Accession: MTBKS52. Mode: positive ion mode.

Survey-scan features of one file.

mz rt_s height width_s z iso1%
957.153 245 5.7e1 3 - -
479.031 245 4.6e1 3 - -
475.282 245 2.0e1 3 - -
141.965 245 3.2e1 7 - -
701.108 245 2.7e1 3 - -
304.170 246 4.7e1 2 - -
436.021 246 4.7e1 4 - -
293.071 246 3.5e1 3 - -
322.179 247 5.6e1 4 - -
503.035 247 2.5e1 3 - -
582.174 247 1.6e1 4 - -
447.100 247 3.8e1 4 - -
159.106 248 4.4e1 3 - -
603.118 249 4.2e1 4 - -
618.573 249 2.3e1 3 - -
691.323 249 2.1e1 3 - -
587.142 249 5.4e1 5 - -
1746.388 249 3.3e1 3 1 158
653.208 249 1.9e1 3 - -
900.642 249 1.9e1 3 - -
708.069 249 1.8e1 3 - -
565.722 250 5.9e1 2 - -
591.612 250 5.4e1 3 - -
1151.305 250 3.7e1 4 - -
659.090 250 2.7e1 3 - -
1167.267 250 2.1e1 4 - -
1153.280 250 1.9e1 3 - -
664.083 250 6.7e1 5 - -
900.152 250 2.1e1 3 - -
604.118 250 2.0e1 4 - -
665.088 251 5.5e1 4 - -
330.550 251 4.0e1 5 - -
159.107 252 3.8e1 3 - -
158.008 253 1.9e1 4 - -
757.228 253 7.1e1 3 - -
177.060 253 2.8e1 4 - -
610.272 254 4.3e1 5 - -
186.963 254 3.5e1 5 - -
655.192 254 2.6e1 3 - -
625.176 255 1.7e1 2 - -
237.198 256 7.2e1 3 - -
946.152 256 2.1e1 4 - -
650.099 257 6.5e1 4 - -
1836.412 257 5.3e1 3 - -
529.046 257 4.8e1 5 - -
651.089 257 4.8e1 4 - -
1227.285 257 2.3e1 3 - -
1838.418 257 4.6e1 3 - -
1211.316 257 3.1e1 3 - -
1247.244 257 2.6e1 4 - -
552.316 258 5.2e1 3 - -
738.076 258 2.7e1 6 - -
694.088 258 1.8e1 5 - -
633.126 258 4.4e1 4 1 37
346.241 258 2.7e1 3 - -
577.156 259 4.5e1 4 - -
339.086 259 6.7e1 6 - -
611.172 260 5.7e1 7 1 46
111.987 260 1.8e1 4 - -
130.970 261 5.8e1 9 - -
110.020 261 1.7e1 5 - -
158.004 262 1.7e1 6 - -
186.962 263 3.3e1 11 - -
105.036 263 3.3e1 3 - -
773.201 263 1.8e1 5 - -
636.628 264 1.6e1 3 - -
1381.371 264 4.7e1 2 1 77
624.171 265 5.9e1 5 - -
841.138 265 5.0e1 3 - -
1573.430 265 3.5e1 2 1 89
802.198 265 2.8e1 4 - -
1467.311 265 2.1e1 2 - -
1273.328 265 2.0e1 3 - -
648.164 265 2.0e1 3 - -
843.117 265 1.9e1 3 - -
680.102 265 3.9e1 3 - -
373.253 265 3.7e1 3 - -
1464.282 265 3.7e1 5 - -
484.244 265 3.2e1 5 - -
840.123 266 3.7e1 4 - -
663.137 266 3.5e1 5 - -
652.135 266 2.0e1 3 - -
219.107 266 6.0e1 2 - -
340.056 266 3.9e1 4 - -
528.275 267 1.6e1 4 - -
804.438 268 2.6e1 4 - -
197.122 268 2.0e1 2 - -
566.175 268 1.6e1 6 - -
570.135 268 1.6e1 3 - -
593.159 268 4.2e1 3 - -
141.962 268 4.0e1 14 - -
249.116 268 3.0e1 4 - -
235.188 269 2.7e1 5 - -
737.739 269 2.5e1 4 - -
346.237 269 2.3e1 2 - -
496.223 269 6.8e1 3 - -
736.746 269 5.2e1 4 3 153
536.231 269 3.7e1 6 - -
578.162 269 2.2e1 4 - -
318.188 270 1.8e1 3 - -
374.235 271 3.1e1 4 - -
141.965 271 4.2e1 4 - -
778.090 271 2.2e1 3 - -
655.157 271 1.7e1 3 - -
332.223 272 6.9e1 2 - -
686.153 272 2.7e1 4 - -
201.121 272 1.9e1 3 - -
566.157 273 1.7e1 4 - -
415.106 273 2.9e1 3 - -
637.180 273 1.7e1 3 - -
496.223 274 6.3e1 5 - -
128.956 274 4.9e1 7 - -
186.966 274 3.6e1 3 - -
756.330 274 1.8e1 4 - -
610.185 275 3.1e1 3 - -
110.021 275 1.8e1 9 - -
302.209 275 4.1e1 3 - -
113.967 276 6.2e1 13 - -
111.021 276 4.9e1 27 - -
163.136 277 5.6e1 3 - -
607.174 277 2.8e1 5 - -
158.008 277 2.5e1 19 - -
582.173 278 2.2e1 3 - -
193.089 278 3.3e1 3 - -
369.124 278 3.0e1 4 - -
647.319 278 1.6e1 2 - -
359.147 279 4.8e1 3 - -
559.167 279 4.7e1 3 - -
671.203 279 2.2e1 2 - -
279.106 279 1.6e1 3 - -
137.064 279 6.6e1 3 - -
543.193 279 5.5e1 4 - -
552.255 279 1.7e1 4 - -
597.181 281 1.7e1 4 - -
540.251 281 6.6e1 4 - -
313.150 281 5.3e1 3 - -
165.058 281 3.2e1 3 - -
545.205 281 1.6e1 3 - -
667.208 282 2.0e1 4 - -
557.173 283 6.0e1 3 - -
754.263 283 3.3e1 2 - -
533.209 283 2.7e1 3 - -
626.193 283 2.1e1 2 - -
831.243 284 5.7e1 5 1 62
735.901 284 2.4e1 3 2 72
154.993 284 2.0e1 4 - -
963.290 284 1.9e1 3 - -
451.129 284 3.6e1 3 - -
736.412 284 2.0e1 6 2 65
141.962 285 4.1e1 12 - -
578.178 285 3.0e1 11 - -
479.123 286 6.5e1 3 - -
552.216 286 3.0e1 3 - -
359.154 286 1.7e1 4 - -
699.076 286 1.6e1 4 - -
787.213 287 2.7e1 4 - -
186.963 287 4.8e1 7 - -
758.692 289 4.4e1 3 - -
758.367 290 5.5e1 4 - -
500.261 290 1.8e1 3 - -
147.048 290 5.9e1 3 - -
827.685 290 3.1e1 3 - -
795.137 291 6.0e1 3 - -
823.209 291 4.8e1 3 - -
678.097 291 4.5e1 3 - -
799.184 291 3.9e1 4 - -
815.217 291 2.0e1 4 - -
813.192 291 4.4e1 5 - -
783.175 291 2.8e1 3 - -
479.107 291 1.9e1 4 - -
1263.353 292 5.5e1 3 - -
1564.360 292 3.6e1 4 1 119
811.177 292 1.8e1 4 - -
1594.342 292 5.8e1 4 1 128
772.859 292 5.0e1 3 - -
797.664 292 4.9e1 4 2 102
793.208 292 4.8e1 4 - -
1625.369 292 4.2e1 4 - -
211.137 292 2.4e1 3 - -
797.675 293 6.3e1 4 2 79
770.206 293 5.9e1 4 - -
775.669 293 4.3e1 3 - -
1597.338 293 2.6e1 4 1 46
798.689 293 2.0e1 4 - -
413.068 293 4.9e1 5 2 46
649.094 293 3.7e1 4 - -
414.073 293 2.3e1 6 2 83
829.143 293 1.9e1 3 - -
625.189 294 5.4e1 6 - -
111.988 294 2.3e1 8 - -
562.051 294 1.6e1 4 - -
708.105 295 2.3e1 4 - -
403.144 295 1.9e1 3 - -
115.969 295 1.7e1 4 - -
175.154 296 3.5e1 4 - -
677.212 296 7.0e1 2 - -
207.068 296 6.1e1 4 - -
186.960 296 3.6e1 5 - -
717.211 296 2.1e1 2 - -
154.997 296 1.7e1 5 - -
596.172 297 3.4e1 11 - -
321.065 297 2.3e1 4 - -
579.183 297 6.7e1 4 - -
581.156 298 3.9e1 5 - -
495.137 298 3.1e1 6 - -
182.194 298 5.8e1 3 - -
355.123 298 5.7e1 5 - -
672.200 299 4.5e1 5 - -
112.017 299 2.5e1 7 - -
700.196 299 3.4e1 4 - -
624.277 299 3.2e1 7 - -
186.958 300 3.8e1 5 - -
189.090 301 2.7e1 5 - -
437.145 301 2.4e1 4 - -
209.159 302 3.9e1 3 - -
565.156 302 2.5e1 4 - -
534.220 302 2.2e1 4 - -
625.275 302 1.8e1 5 - -
494.149 302 1.6e1 5 - -
738.124 302 3.5e1 3 - -
493.136 302 3.4e1 4 - -
661.187 302 1.7e1 3 - -
141.965 303 4.2e1 27 - -
331.086 303 4.5e1 3 - -
596.293 303 3.0e1 4 - -
112.017 304 1.8e1 6 - -
111.986 304 1.7e1 5 - -
478.120 306 4.2e1 3 - -
595.286 306 1.7e1 4 - -
127.043 306 2.8e1 4 - -
177.060 306 2.4e1 3 - -
479.126 307 3.5e1 4 - -
569.194 307 4.1e1 3 - -
794.120 307 2.7e1 2 - -
838.745 308 3.6e1 3 - -
552.269 308 3.3e1 5 - -
596.173 308 3.3e1 2 - -
191.144 308 2.5e1 3 - -
817.223 308 1.7e1 4 - -
588.326 310 2.8e1 2 - -
640.196 310 2.4e1 4 - -
141.967 311 3.9e1 3 - -
503.194 312 6.3e1 4 - -
186.964 312 4.1e1 3 - -
796.302 314 3.1e1 3 - -
355.106 314 2.9e1 4 - -
463.129 314 2.5e1 3 - -
401.165 315 3.4e1 5 - -
777.267 315 2.4e1 3 - -
891.191 315 7.0e1 2 1 63
186.961 315 3.4e1 7 - -
843.161 315 2.4e1 3 - -
858.194 316 3.5e1 3 - -
158.007 316 2.2e1 13 - -
154.994 316 1.7e1 5 - -
538.251 317 2.0e1 3 - -
830.197 317 5.6e1 6 - -
1284.738 317 1.6e1 3 - -
1530.320 318 4.9e1 2 1 123
1477.403 318 3.9e1 3 - -
1041.194 318 3.1e1 4 - -
633.081 318 3.1e1 4 - -
495.447 318 2.7e1 4 - -
1009.206 318 2.6e1 4 - -
522.255 318 6.1e1 5 - -
590.090 318 2.8e1 4 - -
636.055 318 2.3e1 5 - -
792.619 318 1.6e1 3 - -
757.202 319 4.6e1 3 - -
330.076 319 2.1e1 5 - -
523.251 319 1.8e1 4 - -
741.201 319 1.8e1 3 - -
507.119 320 3.1e1 4 - -
831.211 320 1.7e1 6 - -
993.291 321 2.4e1 4 - -
133.103 321 1.9e1 2 - -
195.143 321 6.4e1 2 - -
149.134 322 2.4e1 4 - -
111.987 323 2.8e1 10 - -
838.022 323 1.7e1 4 - -
158.008 323 2.7e1 30 - -
331.091 323 1.8e1 4 - -
835.274 324 5.6e1 3 - -
128.955 324 6.1e1 62 - -
171.999 324 1.7e1 15 - -
449.110 325 2.4e1 4 - -
347.085 325 2.1e1 3 - -
520.236 325 6.2e1 9 - -
186.960 326 5.3e1 7 - -
741.225 327 2.0e1 4 - -
685.183 327 1.8e1 4 - -
100.512 328 1.8e1 5 - -
392.265 329 3.0e1 5 - -
112.961 329 1.5e1 5 - -
175.153 329 4.6e1 3 - -
509.155 329 2.6e1 4 - -
845.229 330 1.7e1 5 - -
546.047 331 1.8e1 3 - -
714.211 331 2.9e1 3 - -
775.206 331 2.3e1 3 - -
759.218 332 6.8e1 2 - -
671.205 332 6.6e1 3 - -
963.282 332 3.6e1 4 - -
837.151 332 2.6e1 4 - -
491.130 332 4.8e1 3 - -
177.060 332 2.6e1 4 - -
159.971 333 1.7e1 4 - -
592.200 333 4.7e1 3 - -
141.963 333 4.3e1 4 - -
715.200 333 4.3e1 5 - -
556.159 334 1.6e1 2 - -
595.302 334 4.0e1 4 - -
169.986 335 2.6e1 9 - -
115.971 335 1.8e1 5 - -
111.984 336 2.2e1 6 - -
154.991 336 2.0e1 8 - -
115.967 338 1.8e1 5 - -
563.293 339 4.3e1 5 - -
803.253 341 6.7e1 4 - -
141.965 341 5.4e1 6 - -
859.194 341 2.5e1 3 - -
659.176 342 6.0e1 3 - -
741.207 342 5.6e1 6 - -
671.207 342 2.8e1 4 - -
515.256 343 4.4e1 3 - -
773.257 343 4.4e1 3 - -
172.003 343 1.6e1 14 - -
169.981 343 1.8e1 11 - -
580.133 344 2.1e1 3 - -
128.955 345 7.1e1 85 - -
156.973 345 1.8e1 5 - -
141.966 346 3.9e1 5 - -
186.963 347 4.6e1 19 - -
330.080 347 3.3e1 4 - -
1152.378 347 2.0e1 4 - -
666.223 348 7.0e1 4 - -
613.311 348 5.9e1 3 - -
433.247 348 3.1e1 2 - -
497.212 348 2.3e1 2 - -
719.240 350 3.8e1 5 - -
219.106 350 5.4e1 3 - -
111.984 350 2.9e1 3 - -
1124.801 350 2.3e1 5 - -
141.963 351 5.1e1 9 - -
754.254 351 3.9e1 3 - -
154.996 351 2.1e1 12 - -
227.032 351 3.8e1 3 - -
775.222 353 4.8e1 4 - -
776.238 353 2.2e1 3 - -
139.043 354 4.6e1 3 - -
831.252 354 3.2e1 3 - -
121.031 354 2.5e1 3 - -
278.989 354 1.7e1 2 - -
139.039 355 4.9e1 6 - -
689.223 356 4.1e1 4 - -
340.132 356 2.9e1 4 - -
717.224 357 2.0e1 3 - -
703.257 357 1.6e1 3 - -
687.205 358 4.7e1 3 - -
801.236 358 2.1e1 2 - -
182.969 358 2.0e1 5 - -
745.204 359 4.4e1 3 1 35
211.139 360 3.8e1 4 - -
186.965 362 4.6e1 6 - -
111.987 362 2.9e1 20 - -
115.969 362 1.6e1 6 - -
701.221 363 2.2e1 6 - -
469.114 363 4.4e1 3 - -
353.093 363 3.7e1 3 - -
182.977 364 1.9e1 5 - -
557.164 364 1.7e1 5 - -
671.208 366 6.4e1 4 1 48
114.977 367 1.6e1 3 - -
171.999 367 2.0e1 5 - -
331.091 368 3.5e1 4 - -
158.009 368 3.0e1 3 - -
211.142 369 3.3e1 5 - -
186.961 370 4.6e1 4 - -
112.018 370 3.1e1 62 - -
115.968 370 1.9e1 5 - -
156.970 370 1.6e1 4 - -
158.005 371 2.3e1 5 - -
186.964 372 4.4e1 4 - -
111.986 372 2.6e1 7 - -
823.349 373 2.6e1 3 - -
169.983 373 2.1e1 17 - -
227.029 374 3.7e1 3 - -
115.078 374 3.1e1 4 - -
172.000 376 1.9e1 7 - -
331.089 377 4.9e1 2 - -
509.152 377 4.5e1 2 - -
154.998 377 2.6e1 6 - -
714.302 379 4.7e1 4 - -
161.137 379 3.8e1 2 - -
197.161 379 3.6e1 3 - -
613.170 380 4.7e1 3 - -
643.366 380 3.9e1 4 - -
283.249 380 2.8e1 3 - -
612.170 381 2.0e1 4 - -
154.992 382 1.6e1 2 - -
